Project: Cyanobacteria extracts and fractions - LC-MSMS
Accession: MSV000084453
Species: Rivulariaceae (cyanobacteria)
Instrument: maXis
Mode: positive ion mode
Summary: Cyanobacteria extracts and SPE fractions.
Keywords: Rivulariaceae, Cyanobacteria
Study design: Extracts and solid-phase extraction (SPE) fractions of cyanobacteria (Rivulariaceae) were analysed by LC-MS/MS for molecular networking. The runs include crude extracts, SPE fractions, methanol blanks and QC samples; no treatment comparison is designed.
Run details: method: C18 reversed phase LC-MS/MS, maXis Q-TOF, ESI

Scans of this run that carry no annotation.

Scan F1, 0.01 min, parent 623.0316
mz,intensity
289.9305,5
331.9434,9
351.9499,7
373.9577,4
393.9632,18
395.9579,4
413.9703,12
415.9641,12
455.9823,17
457.9780,6
475.9885,17
477.9850,31
540.0038,78
541.0062,10
558.0140,25
623.0317,100

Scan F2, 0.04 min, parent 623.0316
mz,intensity
269.9232,5
289.9313,6
291.9255,4
331.9428,10
351.9507,7
353.9471,5
393.9632,18
413.9695,12
415.9661,12
455.9832,16
457.9792,5
475.9894,16
477.9854,33
540.0034,82
541.0067,10
558.0142,29
623.0316,100

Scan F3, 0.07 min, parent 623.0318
mz,intensity
269.9225,4
289.9293,6
290.9135,4
331.9423,11
351.9507,8
373.9548,4
393.9639,19
413.9693,13
415.9659,13
455.9820,17
457.9787,5
475.9894,21
477.9855,34
478.9837,4
540.0042,90
541.0076,10
558.0156,29
623.0324,100

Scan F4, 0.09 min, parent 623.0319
mz,intensity
269.9228,4
289.9292,6
331.9427,10
351.9513,6
353.9465,5
393.9634,20
413.9698,13
415.9656,12
455.9818,16
457.9786,4
475.9879,19
477.9844,33
540.0040,83
541.0068,9
558.0146,29
623.0316,100

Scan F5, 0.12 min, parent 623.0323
mz,intensity
289.9302,5
290.9152,4
331.9427,11
333.9377,4
351.9520,7
373.9573,4
393.9630,20
413.9697,11
415.9655,11
455.9821,15
457.9801,5
475.9897,19
477.9852,34
478.9836,4
540.0046,81
541.0079,9
558.0146,27
623.0320,100

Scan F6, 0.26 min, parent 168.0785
mz,intensity
81.0364,10
84.9258,100
88.9191,7
99.9916,9
102.9391,7
107.0432,7
108.0500,22
108.9163,5
109.0332,6
111.0365,11
118.0052,8
124.0480,35
125.0558,9
126.0624,36
127.0435,8
136.0189,10
138.0234,5
151.0514,9

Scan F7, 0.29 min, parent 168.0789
mz,intensity
81.0349,13
84.9258,18
91.0211,7
93.0257,14
103.0223,7
105.0391,13
106.0346,8
108.0503,32
109.0351,22
110.0297,14
111.0391,30
120.0527,8
123.0526,6
124.0479,85
125.0542,37
126.0633,100
127.0673,7
151.0493,13

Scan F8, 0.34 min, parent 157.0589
mz,intensity
63.9604,36
72.8999,18
78.9858,100
83.0154,6
84.0106,5
85.9706,18
90.9159,6
94.9765,26
95.0303,8
103.9825,10
128.0335,6

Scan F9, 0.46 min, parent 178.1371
mz,intensity
78.9837,2
84.9256,2
91.0223,2
94.9778,4
100.9724,6
115.9761,4
124.9800,4
134.0696,100
134.9268,3
135.0729,7
149.0944,42
150.0990,3
150.9252,2
162.1042,4
163.1122,26
164.1162,6
176.1204,2
178.1371,80

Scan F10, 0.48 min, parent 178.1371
mz,intensity
78.9859,9
80.9593,4
84.9251,7
94.9773,12
97.9595,5
100.9707,28
116.9562,5
124.9834,7
133.0730,6
134.0692,100
135.0770,5
149.0949,36
150.9484,4
163.1111,28
178.1372,76

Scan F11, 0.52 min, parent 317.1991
mz,intensity
84.9250,36
91.0220,5
105.0389,6
107.0550,6
131.0600,6
133.0707,5
143.0591,7
145.0759,5
161.0730,12
161.1105,6
162.9500,100
163.0482,11
180.9618,63
187.0897,6
198.9753,24
201.1072,8
240.9697,7
241.1382,5

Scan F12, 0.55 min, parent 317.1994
mz,intensity
84.9252,36
93.0370,10
105.0417,7
107.0509,5
119.0562,10
134.9499,5
135.0903,5
145.0734,9
147.0904,6
149.0751,5
152.9622,9
157.0774,6
162.9499,100
163.0496,10
180.9621,64
195.0977,6
198.9750,21
240.9728,7

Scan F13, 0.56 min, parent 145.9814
mz,intensity
62.9437,11
84.9246,13
94.9772,10
96.9713,11
103.9790,16
105.9708,31
107.9478,10
115.9485,19
116.8803,41
121.9389,23
121.9916,50
123.9376,11
123.9863,100
124.9555,11
130.9718,10
131.0338,12
132.0392,22
134.8921,47

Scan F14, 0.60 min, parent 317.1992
mz,intensity
84.9252,34
105.0390,12
109.0717,6
119.0564,5
131.0569,9
143.0600,6
149.0740,5
161.0718,6
162.9495,100
163.0490,8
173.0750,6
173.1106,6
180.9618,74
187.0903,5
198.9746,28
240.9726,6
267.8697,5
315.1510,5

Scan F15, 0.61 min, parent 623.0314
mz,intensity
269.9223,4
289.9296,6
290.9147,5
291.9240,4
331.9442,10
351.9491,8
373.9582,4
393.9631,19
413.9708,13
415.9655,12
455.9817,17
457.9779,6
475.9894,19
477.9850,31
540.0041,83
541.0064,8
558.0151,26
623.0318,100

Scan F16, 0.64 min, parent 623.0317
mz,intensity
269.9229,5
289.9293,6
329.9465,4
331.9428,11
333.9383,4
351.9503,7
393.9631,21
413.9698,13
415.9667,12
455.9832,17
457.9778,5
475.9890,19
477.9850,33
540.0040,87
541.0076,10
558.0149,30
559.0188,4
623.0318,100

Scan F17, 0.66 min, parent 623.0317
mz,intensity
289.9305,6
290.9157,4
331.9418,8
351.9514,7
353.9464,4
393.9633,19
413.9705,12
415.9653,12
455.9825,14
457.9761,5
475.9901,17
477.9842,28
540.0037,80
541.0057,9
558.0151,27
623.0316,100

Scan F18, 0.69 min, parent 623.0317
mz,intensity
289.9298,5
331.9420,10
351.9501,7
393.9628,17
395.9601,4
413.9699,13
415.9660,10
455.9815,15
457.9763,4
475.9898,18
477.9849,31
540.0034,79
541.0057,10
558.0148,26
623.0315,100

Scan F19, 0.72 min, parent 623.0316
mz,intensity
289.9298,5
331.9433,11
351.9498,7
393.9626,18
395.9572,4
413.9706,12
415.9667,11
455.9822,18
457.9764,5
475.9894,20
477.9848,32
540.0038,81
541.0067,10
558.0143,28
623.0314,100

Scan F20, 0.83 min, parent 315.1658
mz,intensity
84.9245,3
93.0372,3
119.0585,3
131.0597,4
133.0363,5
133.0730,3
145.0760,5
162.9486,15
163.0487,100
164.0502,7
173.1123,4
174.8782,3
177.0667,24
179.0788,3
180.9620,7
207.0806,3
209.0954,4
266.8871,3

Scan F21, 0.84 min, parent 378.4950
mz,intensity
84.9208,5
148.9878,5
162.9503,11
163.0483,45
164.0515,6
177.0657,100
178.0713,12
180.9617,12
207.0782,93
208.0808,11
239.1080,12
247.0691,4
274.8851,4
292.9391,4
331.2032,5
339.1833,26
357.1902,7
376.2164,8

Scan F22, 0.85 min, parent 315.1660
mz,intensity
84.9250,7
91.0198,5
93.0386,7
107.0538,10
119.0553,7
131.0583,5
133.0742,9
147.0926,4
149.0353,5
159.0925,12
161.0735,5
162.9501,9
163.0489,100
164.0522,5
169.0756,5
177.0661,35
180.9604,8
198.9742,6

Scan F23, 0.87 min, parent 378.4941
mz,intensity
130.9736,3
162.9499,4
163.0502,50
164.0529,5
177.0660,100
178.0686,10
180.9618,5
207.0797,88
208.0820,6
239.1070,7
240.1075,3
253.1243,8
269.1204,11
274.8742,3
283.1353,16
284.1414,3
331.2023,3
339.1816,14

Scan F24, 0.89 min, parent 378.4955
mz,intensity
162.9509,5
163.0496,46
164.0550,4
177.0658,100
178.0660,7
180.9611,7
207.0797,84
208.0831,11
238.9265,4
239.1058,7
240.1094,3
261.0505,4
269.1178,9
283.1375,13
313.1925,5
331.2053,4
339.1825,25
340.1835,3

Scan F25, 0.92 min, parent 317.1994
mz,intensity
84.9255,39
93.0356,5
95.0530,6
105.0390,15
107.0561,5
117.0381,5
119.0558,6
131.0582,5
134.9509,7
145.0749,6
152.9643,4
159.0921,5
161.1086,5
162.9488,100
173.1080,6
180.9625,79
183.0960,5
198.9742,21

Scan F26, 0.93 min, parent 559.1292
mz,intensity
163.0497,6
188.8933,6
225.0900,6
253.1277,6
288.9014,7
311.1440,6
398.8972,6
421.1789,6
559.1281,100

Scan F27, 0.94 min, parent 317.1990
mz,intensity
69.0335,4
84.9260,35
91.0217,4
105.0370,6
119.0565,7
121.0747,4
133.0742,4
143.0596,7
145.0739,5
155.0601,6
159.0916,5
162.9496,100
173.1102,6
175.0912,6
180.9630,82
182.0882,4
198.9750,17
257.1727,4

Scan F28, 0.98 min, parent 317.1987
mz,intensity
84.9254,37
95.0512,6
105.0383,12
133.0746,13
135.0533,5
145.0742,5
147.0934,6
155.0586,5
156.0710,8
159.0921,7
162.9499,100
171.0940,5
180.9626,81
183.0961,7
197.1095,5
198.9755,20
199.9730,5
240.9703,10

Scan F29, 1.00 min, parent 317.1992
mz,intensity
84.9251,26
93.0356,9
107.0551,10
119.0550,15
120.0587,6
131.0565,7
134.9535,5
135.0921,7
161.0710,12
162.9498,100
175.0873,8
177.0666,8
180.9622,84
185.1110,6
197.1122,6
198.9751,22
217.1012,6
240.9686,12

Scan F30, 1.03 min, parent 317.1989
mz,intensity
84.9255,35
102.9393,9
105.0383,6
119.0567,12
133.0729,5
134.9514,4
143.0577,5
145.0744,6
157.0761,5
162.9503,100
163.0503,5
173.1110,5
177.0694,8
180.9622,76
181.9642,5
198.9744,16
240.9681,4
259.0761,4
